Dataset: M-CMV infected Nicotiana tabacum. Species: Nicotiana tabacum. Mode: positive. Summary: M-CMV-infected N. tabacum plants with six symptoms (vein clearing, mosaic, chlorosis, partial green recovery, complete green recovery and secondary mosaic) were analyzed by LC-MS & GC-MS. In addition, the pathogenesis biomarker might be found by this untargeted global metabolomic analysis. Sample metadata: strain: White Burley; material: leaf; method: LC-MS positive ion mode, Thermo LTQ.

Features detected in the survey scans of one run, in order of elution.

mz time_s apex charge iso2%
378.0 82 4.1e4 1 -
348.0 82 2.4e4 - -
312.1 82 1.9e4 - -
470.1 82 1.8e4 1 18
249.2 82 3.6e4 - -
270.2 82 2.6e4 - -
794.1 82 2.4e4 - -
468.2 82 1.7e4 - -
375.5 82 1.6e4 - -
317.2 82 1.4e4 - -
366.3 82 3.9e4 - -
416.1 82 3.2e4 1 -
375.0 82 2.0e4 1 -
363.0 82 1.8e4 - -
271.3 82 1.4e4 - -
319.2 82 1.3e4 - -
121.1 82 1.3e4 - -
244.3 83 2.7e4 - -
497.4 83 1.4e4 1 -
431.2 83 1.3e4 - -
177.2 83 5.7e4 - -
425.9 83 5.0e4 - -
209.3 83 4.7e4 - -
267.2 83 4.0e4 - -
490.0 83 2.9e4 1 -
357.3 83 2.8e4 - -
238.2 83 2.2e4 - -
314.3 83 1.4e4 - -
558.4 83 1.3e4 1 -
300.0 84 5.0e4 - -
305.2 84 2.1e4 - -
453.3 84 1.5e4 - -
191.1 84 1.3e4 - -
306.2 84 1.3e4 - -
248.1 84 3.1e4 - -
193.1 84 2.7e4 - -
331.1 84 1.5e4 - -
156.2 84 2.4e4 - -
599.5 84 2.1e4 1 -
261.2 85 4.4e4 - -
247.1 85 2.4e4 - -
235.2 85 1.6e4 - -
263.2 85 5.7e4 - -
441.0 85 5.4e4 1 9
151.1 85 3.4e4 - -
119.0 85 3.1e4 - -
361.1 85 2.7e4 - -
141.1 85 2.3e4 - -
264.2 85 1.8e4 - -
353.7 85 1.8e4 - -
267.8 85 1.5e4 - -
396.0 85 1.5e4 - -
395.2 85 1.4e4 - -
192.1 86 3.3e4 - -
158.1 86 2.4e4 - -
281.1 86 1.6e4 - -
127.1 86 1.3e4 - -
116.0 86 3.3e4 - -
85.0 86 2.5e4 - -
242.2 86 2.3e4 - -
303.4 86 2.2e4 - -
102.1 87 7.3e4 - -
194.2 87 6.0e4 - -
300.1 87 5.5e4 1 -
204.2 87 4.9e4 - -
241.2 87 3.3e4 - -
225.3 87 3.2e4 - -
296.1 87 3.0e4 - -
324.0 87 2.5e4 - -
305.2 87 2.3e4 - -
221.2 87 2.3e4 - -
299.3 87 1.9e4 - -
232.1 87 1.4e4 - -
291.2 87 6.2e4 1 -
188.1 87 3.9e4 - -
497.4 87 3.7e4 1 -
236.1 87 3.3e4 - -
295.4 87 2.5e4 - -
253.0 87 2.2e4 - -
332.2 87 1.7e4 - -
290.2 87 1.5e4 - -
231.2 87 1.3e4 - -
338.2 88 3.7e4 1 -
160.2 88 3.2e4 - -
230.2 88 2.2e4 - -
440.4 88 1.9e4 - -
229.2 88 1.6e4 - -
278.4 88 3.4e4 - -
298.2 88 4.1e4 - -
322.3 88 1.3e4 - -
307.1 89 5.8e4 1 17
149.1 89 3.8e4 - -
171.1 89 3.6e4 - -
260.1 89 2.8e4 - -
254.0 89 2.3e4 - -
219.2 89 3.8e4 - -
410.1 89 2.5e4 1 -
306.3 89 1.8e4 - -
414.1 89 1.3e4 - -
263.0 89 3.9e4 - -
216.1 89 2.7e4 - -
259.1 89 2.6e4 - -
382.2 89 2.2e4 1 -
304.2 90 3.1e4 - -
152.1 90 2.9e4 - -
284.2 90 2.1e4 - -
273.2 90 2.1e4 - -
435.3 90 1.5e4 - -
475.4 90 1.5e4 1 -
196.9 90 2.2e4 - -
106.0 90 1.7e4 - -
328.2 90 1.6e4 - -
104.1 91 1.4e4 - -
267.1 91 6.1e4 - -
362.1 91 2.1e4 - -
86.1 91 2.0e4 - -
356.3 92 3.8e4 - -
368.2 92 2.5e4 - -
327.1 92 2.2e4 - -
291.2 92 1.6e4 - -
388.3 92 1.3e4 - -
479.3 92 3.6e4 - -
367.3 92 3.2e4 - -
337.3 92 3.0e4 - -
296.7 92 2.7e4 - -
208.1 92 2.6e4 - -
369.3 92 1.7e4 - -
589.4 92 1.3e4 - -
338.9 92 1.3e4 - -
157.1 92 7.4e4 - -
166.8 92 6.3e4 - -
590.1 92 6.0e4 1 -
275.2 92 2.5e4 - -
326.8 92 2.1e4 - -
475.5 92 1.6e4 - -
525.3 92 1.5e4 1 -
265.2 93 4.7e4 - -
207.2 93 2.2e4 - -
89.1 93 1.8e4 - -
218.1 93 1.8e4 - -
524.6 93 1.8e4 - -
409.5 93 1.5e4 - -
434.0 93 1.3e4 - -
420.5 93 1.3e4 1 -
417.7 93 4.5e4 - -
263.1 93 3.2e4 - -
154.1 93 1.8e4 - -
416.8 93 1.6e4 - -
412.2 93 1.5e4 - -
306.2 94 3.6e4 - -
229.3 94 2.5e4 - -
308.3 94 2.0e4 - -
314.2 94 1.9e4 - -
410.0 94 1.4e4 - -
414.9 94 1.3e4 - -
680.0 94 3.3e4 - -
324.1 95 2.2e4 - -
245.3 95 1.5e4 - -
235.2 95 1.3e4 - -
252.0 95 2.9e4 - -
209.4 95 2.5e4 - -
445.9 95 1.9e4 1 -
152.1 96 4.3e4 - -
192.1 96 1.9e4 - -
319.3 96 1.6e4 - -
232.1 96 1.4e4 - -
294.2 96 1.4e4 - -
257.2 96 4.7e4 - -
146.1 97 2.1e4 - -
247.1 97 1.4e4 - -
122.1 97 7.1e4 - -
328.1 97 2.4e4 - -
315.2 97 1.5e4 - -
189.1 97 2.7e4 - -
303.2 98 1.9e4 - -
298.2 98 1.3e4 - -
105.1 98 1.3e4 - -
240.2 98 5.8e4 - -
325.0 98 1.6e4 - -
226.1 99 3.4e4 - -
323.5 99 1.8e4 - -
440.9 99 1.8e4 - -
273.1 99 1.4e4 - -
114.1 99 1.3e4 - -
301.2 99 1.3e4 - -
84.0 99 6.1e4 - -
230.2 99 3.9e4 - -
209.2 99 2.3e4 - -
326.1 99 1.3e4 - -
474.4 100 4.0e4 1 9
262.3 100 2.5e4 - -
191.0 100 2.3e4 - -
324.4 100 1.6e4 - -
486.4 100 1.4e4 - -
238.1 100 2.1e4 - -
221.1 100 2.0e4 - -
246.1 100 1.6e4 - -
295.9 101 2.3e4 - -
322.2 101 1.7e4 - -
371.3 101 1.4e4 - -
